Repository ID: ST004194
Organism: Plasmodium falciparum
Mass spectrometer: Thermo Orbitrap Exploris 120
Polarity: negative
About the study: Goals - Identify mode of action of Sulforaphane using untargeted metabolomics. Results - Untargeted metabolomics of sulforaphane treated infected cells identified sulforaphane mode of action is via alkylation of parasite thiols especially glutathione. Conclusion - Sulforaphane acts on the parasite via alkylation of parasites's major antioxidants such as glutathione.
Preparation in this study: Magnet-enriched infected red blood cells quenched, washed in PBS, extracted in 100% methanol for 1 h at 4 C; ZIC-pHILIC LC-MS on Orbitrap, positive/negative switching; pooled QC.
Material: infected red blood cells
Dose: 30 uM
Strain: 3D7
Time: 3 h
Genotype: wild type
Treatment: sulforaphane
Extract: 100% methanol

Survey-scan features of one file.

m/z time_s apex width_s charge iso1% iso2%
194.906 644 1.1e6 4 - - -
195.051 646 2.4e7 15 1 6 1
275.089 646 2.8e6 13 1 10 -
165.019 647 1.7e6 32 1 8 -
371.137 648 7.3e6 12 1 13 3
277.184 648 2.0e6 23 - - -
370.140 648 1.8e6 12 - - -
181.072 649 1.8e7 15 1 6 1
385.116 649 2.5e6 13 1 12 3
249.055 649 2.2e6 12 1 9 4
165.040 650 2.4e6 16 - - -
459.263 650 2.2e6 13 1 22 5
473.279 650 1.5e6 14 1 21 4
291.200 650 1.3e6 23 - - -
217.048 650 1.1e6 13 1 7 34
328.058 650 1.0e6 15 - - -
280.997 650 9.9e5 4 - - -
306.076 653 5.5e7 15 1 11 4
231.062 653 3.6e6 11 - - -
613.161 653 3.6e6 9 1 22 6
635.143 653 1.2e6 9 1 24 6
188.056 655 1.6e6 13 1 9 -
261.073 659 2.2e7 11 1 10 1
489.143 659 9.6e5 8 1 17 -
78.959 662 1.4e6 5 - - -
118.051 663 2.3e6 7 1 4 -
304.115 663 9.6e5 26 - - -
548.191 664 9.3e5 7 1 15 -
280.036 664 8.9e5 10 1 7 -
96.970 665 9.3e6 6 - - -
182.059 665 3.7e6 8 1 5 -
244.059 666 5.3e6 13 1 6 2
197.808 668 2.6e7 4 1 2 47
195.811 668 2.0e7 4 - - -
134.895 668 6.1e6 4 - - -
162.839 668 3.4e6 4 - - -
201.802 668 2.5e6 4 - - -
136.892 668 1.7e6 4 - - -
78.959 668 1.6e6 10 - - -
193.816 668 1.1e6 4 - - -
164.836 668 1.1e6 4 - - -
246.062 669 2.1e7 18 1 10 1
228.051 670 1.7e6 17 1 12 -
96.970 671 1.5e7 7 - - -
247.094 671 5.4e6 14 - - -
218.035 671 5.3e6 12 - - -
168.043 671 4.2e6 9 - - -
132.868 671 1.4e6 39 - - -
220.032 671 1.8e6 11 1 8 -
487.306 674 4.9e7 43 1 26 33
383.100 674 1.1e6 10 - - -
195.051 675 2.3e7 17 1 6 1
134.895 675 1.1e7 4 - - -
160.842 675 6.7e6 4 - - -
162.839 675 6.6e6 4 - - -
136.892 675 3.1e6 4 - - -
135.895 675 1.1e6 4 - - -
329.112 676 1.4e6 11 1 12 -
146.046 677 6.0e7 7 1 5 1
171.006 678 7.5e6 4 - - -
128.035 679 2.5e6 11 - - -
102.056 679 1.5e6 13 1 4 -
171.006 681 2.3e7 4 - - -
89.024 681 3.6e6 14 - - -
426.022 681 2.0e6 15 1 13 7
523.077 681 1.2e6 13 1 16 34
385.234 681 3.6e6 30 - - -
329.153 681 1.2e6 28 - - -
218.036 681 9.7e5 5 - - -
293.176 682 3.5e6 41 1 19 -
318.060 682 2.0e6 8 1 8 -
421.211 682 1.7e6 29 1 21 37
277.184 682 1.7e6 25 1 15 -
429.058 682 1.1e6 12 1 14 -
713.474 683 1.7e7 27 1 43 32
298.070 683 1.6e7 11 1 8 -
371.219 683 5.3e6 30 1 18 -
343.020 683 2.8e6 8 1 5 -
132.030 683 1.4e6 3 - - -
291.200 683 1.1e6 26 1 21 -
193.816 683 8.4e5 5 - - -
79.276 683 8.3e5 27 - - -
96.970 684 1.6e7 4 - - -
134.895 684 6.8e6 6 - - -
160.842 684 5.3e6 6 - - -
164.836 684 1.7e6 6 1 6 -
211.001 684 9.2e5 13 - - -
145.062 686 9.8e6 12 1 6 1
275.054 686 2.1e6 20 - - -
197.808 687 6.2e7 4 1 2 49
195.811 687 5.0e7 4 - - -
132.030 687 2.2e7 4 - - -
96.970 687 1.6e7 4 1 1 38
162.839 687 1.5e7 4 1 2 -
201.802 687 6.8e6 4 - - -
136.892 687 4.6e6 4 - - -
135.895 687 1.6e6 4 - - -
606.075 688 4.0e6 14 1 17 5
495.042 688 1.0e6 7 1 14 -
322.055 689 1.6e6 28 1 7 45
215.033 690 4.3e7 26 1 7 34
323.029 690 1.1e7 12 1 9 1
243.099 690 3.3e6 12 1 10 -
304.044 690 9.3e5 8 - - -
267.072 691 1.8e6 14 1 11 -
96.970 691 1.5e7 8 - - -
112.986 691 1.6e6 21 - - -
170.833 691 1.5e6 13 - - -
88.040 691 1.3e6 14 - - -
237.124 691 1.1e6 30 1 16 -
168.836 691 8.3e5 15 - - -
132.030 692 3.8e7 6 1 4 1
89.024 692 5.6e6 20 - - -
197.808 694 2.3e7 4 - - -
195.811 694 1.8e7 4 - - -
199.805 694 1.2e7 4 - - -
160.842 694 6.2e6 4 - - -
162.839 694 6.1e6 4 - - -
164.836 694 2.2e6 4 - - -
193.035 694 1.1e6 14 - - -
193.816 694 9.8e5 4 - - -
261.038 695 1.2e7 11 1 7 2
96.970 695 1.2e7 5 - - -
259.022 696 4.7e6 9 1 6 2
232.046 697 5.7e6 9 1 8 1
261.138 697 3.4e6 34 1 14 29
131.046 697 1.1e6 4 - - -
169.834 698 8.6e5 36 - - -
347.040 699 1.2e6 12 - - -
197.808 700 5.2e7 4 - - -
195.811 700 4.1e7 4 - - -
199.805 700 2.6e7 4 1 2 21
193.816 700 2.4e6 4 - - -
198.808 700 1.1e6 4 - - -
167.837 700 8.5e5 12 - - -
165.019 700 8.4e5 55 - - -
131.046 704 3.2e6 10 1 4 2
147.030 705 2.3e6 4 - - -
229.083 706 1.2e7 14 1 9 1
140.012 707 1.3e6 4 - - -
94.981 708 2.9e6 18 - - -
286.079 708 1.2e6 39 1 8 -
147.030 712 1.1e7 12 1 5 1
117.019 712 2.8e6 33 - - -
129.019 712 1.1e6 11 1 5 -
140.012 712 2.5e6 11 1 2 -
89.024 713 3.2e6 8 - - -
194.906 713 2.4e6 4 - - -
116.929 713 2.1e6 4 - - -
569.265 713 1.4e6 4 1 36 -
322.045 715 1.1e6 11 1 11 -
94.981 719 2.7e6 12 - - -
317.058 719 1.2e6 10 1 7 4
531.255 720 8.8e6 12 1 26 96
514.325 720 5.5e6 16 1 26 4
451.329 720 5.1e6 15 1 25 4
513.329 720 1.6e6 14 - - -
677.497 720 1.5e6 19 1 34 7
757.424 720 1.3e6 10 1 39 95
104.035 721 2.5e6 5 1 2 -
96.970 722 2.2e6 5 - - -
78.919 722 9.8e5 15 - - -
133.014 722 8.7e5 8 - - -
80.917 722 1.0e6 14 - - -
194.906 723 2.4e6 3 - - -
259.022 724 1.5e6 14 1 6 -
96.970 725 1.8e7 4 - - -
276.988 726 1.2e6 10 1 6 -
375.161 726 8.3e5 13 1 17 -
96.970 727 3.3e7 4 - - -
78.959 727 6.1e6 5 - - -
96.970 729 4.8e7 4 - - -
78.959 729 7.4e6 3 - - -
412.882 729 2.9e6 10 - - -
445.053 729 1.7e6 13 1 13 -
390.900 729 1.4e6 8 - - -
510.859 729 9.1e5 10 - - -
292.923 730 7.7e6 10 - - -
728.795 730 8.2e5 9 1 9 -
194.947 731 2.3e7 10 1 0 1
176.936 731 1.5e7 9 - - -
96.970 732 4.8e7 4 - - -
78.959 732 9.0e6 5 - - -
314.905 732 3.0e6 12 - - -
145.014 732 1.6e6 4 - - -
630.818 732 1.5e6 11 1 4 3
198.918 732 1.1e6 13 - - -
505.989 732 1.1e6 12 1 11 -
78.959 733 8.3e6 5 - - -
216.928 733 2.4e6 11 - - -
532.841 733 1.5e6 12 - - -
145.014 734 6.8e6 4 - - -
652.800 734 1.4e6 9 1 4 -
554.823 734 1.2e6 8 - - -
434.864 734 1.2e6 14 - - -
96.970 735 5.0e7 7 1 0 -
196.895 735 8.7e6 5 - - -
78.959 735 8.0e6 6 - - -
101.024 735 3.1e6 5 1 5 -
118.952 735 1.4e6 16 - - -
336.887 735 1.2e6 15 - - -
197.895 735 9.7e5 5 - - -
576.805 736 9.6e5 6 - - -
238.910 736 9.2e5 11 - - -
456.846 736 8.8e5 8 - - -
145.014 738 1.2e7 5 1 5 1
101.024 738 4.8e6 5 1 3 -
89.024 738 2.4e6 49 - - -
133.014 738 9.8e5 6 - - -
260.892 738 8.9e5 8 - - -
514.325 742 3.5e6 8 1 25 4
487.306 742 1.7e6 8 1 25 30
224.916 742 9.8e5 17 - - -
565.048 746 1.1e6 14 1 17 5
100.986 750 5.0e6 4 - - -
122.968 750 4.2e6 8 - - -
94.981 759 2.3e6 36 - - -
133.014 759 2.3e6 21 1 5 -
166.957 759 1.8e6 13 - - -
188.939 762 5.7e6 12 - - -
122.968 765 9.4e6 10 - - -
144.975 767 1.2e6 21 - - -
122.968 768 1.1e7 9 1 1 -
188.939 768 7.6e6 8 - - -
80.012 768 1.6e6 23 - - -
140.978 769 6.7e6 20 - - -
184.968 769 4.5e6 42 - - -
100.986 770 9.5e6 10 1 1 -
930.690 770 1.8e6 54 - - -
206.950 771 4.3e6 38 - - -
685.775 771 1.4e6 58 - - -
440.860 772 5.3e6 36 - - -
312.914 772 4.2e6 36 - - -
367.882 772 4.1e6 48 1 6 -
506.832 772 3.6e6 38 - - -
632.793 772 1.4e6 58 - - -
771.743 772 1.1e6 57 - - -
334.896 773 1.2e7 36 1 4 2
559.814 773 1.4e6 58 1 9 -
228.932 774 2.1e7 38 - - -
294.904 774 8.1e6 36 1 3 2
162.960 774 6.5e6 26 - - -
188.939 774 7.5e6 8 1 2 -
268.924 774 5.6e6 36 - - -
347.886 774 4.5e6 38 1 6 -
166.957 774 2.4e6 19 - - -
144.975 774 1.4e6 15 - - -
400.868 775 1.4e7 39 - - -
122.968 775 1.1e7 9 - - -
612.797 775 4.4e6 56 - - -
100.986 776 9.1e6 4 - - -
140.978 776 6.5e6 8 - - -
824.725 776 3.1e6 56 1 11 5
116.929 777 9.8e5 5 - - -
579.811 777 9.5e5 59 - - -
100.986 778 9.2e6 6 - - -
718.761 778 2.6e6 57 - - -
94.981 778 2.1e6 14 - - -
546.825 779 2.2e6 39 - - -
80.012 779 1.6e6 26 - - -
791.739 779 8.9e5 56 - - -
738.757 780 1.2e6 57 1 17 -
665.779 781 1.6e6 60 - - -
122.968 784 8.9e6 20 - - -
100.986 784 8.3e6 9 - - -
166.957 784 2.0e6 11 - - -
179.056 785 1.6e6 13 1 8 -
100.986 793 6.5e6 6 - - -
100.986 794 6.9e6 18 - - -
91.022 795 1.4e6 147 - - -
194.906 800 1.3e6 9 - - -
116.929 801 1.4e6 5 - - -
116.929 813 1.9e6 4 - - -
194.906 817 3.6e6 8 - - -
94.981 820 2.5e6 37 - - -
94.981 826 2.6e6 6 - - -
116.929 828 1.2e6 4 - - -
569.265 829 1.2e6 5 1 31 5
133.014 833 3.8e6 13 - - -
94.981 835 2.6e6 5 - - -
133.014 838 4.7e6 14 1 4 1
94.981 838 2.8e6 8 - - -
96.960 838 1.8e6 10 - - -
189.040 838 1.8e6 9 1 7 -
116.929 839 1.2e6 5 - - -
89.024 843 1.7e6 84 1 3 -
514.325 844 6.8e6 34 1 25 4
94.981 844 3.3e6 13 - - -
487.306 845 2.4e6 31 1 26 35
513.329 850 2.5e6 68 - - -
160.949 855 1.0e6 7 - - -
116.960 856 2.4e6 6 - - -
94.981 857 2.2e6 6 - - -
91.022 860 1.1e6 10 - - -
116.960 862 5.9e6 11 - - -
95.986 863 3.3e6 8 - - -
160.949 863 2.2e6 8 - - -
72.970 865 2.3e6 9 - - -
677.497 866 2.7e6 43 1 39 -
452.332 867 2.6e6 66 - - -
374.773 867 1.3e6 33 - - -
95.986 869 4.1e6 5 1 2 -
160.949 869 2.8e6 5 1 2 -
154.915 869 1.2e6 7 - - -
116.960 870 6.7e6 13 1 1 1
72.970 870 2.7e6 18 - - -
139.976 870 1.8e6 24 1 3 6
198.905 870 1.3e6 20 1 3 14
236.861 871 5.6e6 24 1 2 20
292.828 872 1.9e6 29 - - -
336.817 872 9.2e5 29 1 4 28
160.949 872 2.6e6 12 - - -
95.986 875 4.1e6 13 - - -
94.981 877 2.1e6 8 - - -
451.329 880 1.0e7 66 - - -
116.960 881 5.0e6 11 - - -
91.022 883 1.4e6 18 - - -
160.949 884 1.5e6 8 - - -
91.022 888 1.0e6 7 - - -
94.981 890 2.5e6 6 - - -
94.981 893 3.2e6 7 - - -
225.161 898 2.7e6 119 - - -
89.024 898 1.6e6 31 - - -
514.324 899 3.6e6 24 1 25 4
487.306 899 2.0e6 37 1 24 30
91.022 901 1.1e6 47 1 2 -
94.981 904 4.0e6 9 - - -
94.981 912 3.7e6 5 - - -
191.020 913 8.2e5 6 - - -
318.858 914 1.3e6 8 - - -
89.024 918 1.6e6 26 - - -
94.981 919 3.6e6 16 - - -
189.040 922 1.2e6 19 1 7 -
133.014 923 1.9e6 70 - - -
238.892 925 1.9e7 4 1 0 2
191.020 925 3.6e6 11 1 5 2
116.929 925 2.0e6 7 - - -
260.874 927 1.2e6 10 - - -
316.869 927 9.8e5 5 1 4 3
478.791 927 8.7e5 5 - - -
96.960 927 1.1e6 7 - - -
194.906 929 4.7e6 18 - - -
94.981 937 2.5e6 5 - - -
91.022 944 1.0e6 12 - - -
145.098 948 3.0e6 7 1 7 -
451.329 948 2.4e6 21 1 26 -
89.024 948 1.6e6 13 - - -
94.981 956 3.3e6 7 - - -
94.981 961 3.4e6 6 - - -
94.981 965 3.4e6 7 - - -
116.929 965 1.5e6 5 - - -
89.024 966 1.5e6 9 - - -
94.981 967 3.0e6 6 - - -
116.929 968 9.1e5 5 - - -
89.024 969 1.5e6 7 - - -
94.981 972 3.5e6 17 - - -
89.024 972 1.5e6 9 - - -
89.024 979 1.4e6 6 - - -
172.958 983 1.3e6 46 - - -
94.981 985 3.3e6 6 - - -
91.022 987 1.0e6 8 - - -
94.981 989 4.0e6 7 - - -
371.219 989 1.5e6 110 - - -
89.024 989 1.5e6 8 - - -
91.022 996 1.2e6 17 - - -
173.104 1000 3.3e6 18 1 5 -
385.234 1000 2.6e6 109 1 20 -
89.024 1000 1.6e6 8 - - -
166.984 1001 1.0e6 25 1 2 -
94.981 1002 3.9e6 10 - - -
172.958 1007 1.9e6 25 - - -
94.981 1008 3.4e6 4 - - -
89.024 1009 1.5e6 4 - - -
94.981 1010 3.6e6 6 - - -
94.981 1012 3.5e6 10 - - -
172.958 1012 1.8e6 30 - - -
89.024 1012 1.4e6 6 - - -
91.022 1013 9.9e5 22 - - -
194.906 1014 2.9e6 4 - - -
116.929 1014 2.1e6 4 - - -
89.024 1015 1.4e6 5 - - -
194.906 1019 9.0e6 4 - - -
195.906 1019 1.4e6 4 1 8 -
272.883 1019 8.8e5 4 - - -
94.981 1020 3.3e6 5 - - -
89.024 1021 1.5e6 21 - - -
94.981 1035 2.9e6 4 - - -
94.981 1040 3.1e6 11 - - -
194.906 1042 5.0e6 4 - - -
172.958 1044 1.2e6 12 - - -
89.024 1045 1.4e6 11 - - -
91.022 1049 8.8e5 20 - - -
94.981 1050 2.9e6 12 - - -
89.024 1050 1.3e6 8 - - -
194.906 1052 2.7e6 4 - - -
94.981 1059 2.9e6 6 - - -
89.024 1061 1.4e6 12 - - -
293.176 1063 1.0e7 13 - - -
172.958 1063 3.2e6 6 - - -
467.141 1063 2.1e6 6 1 19 4
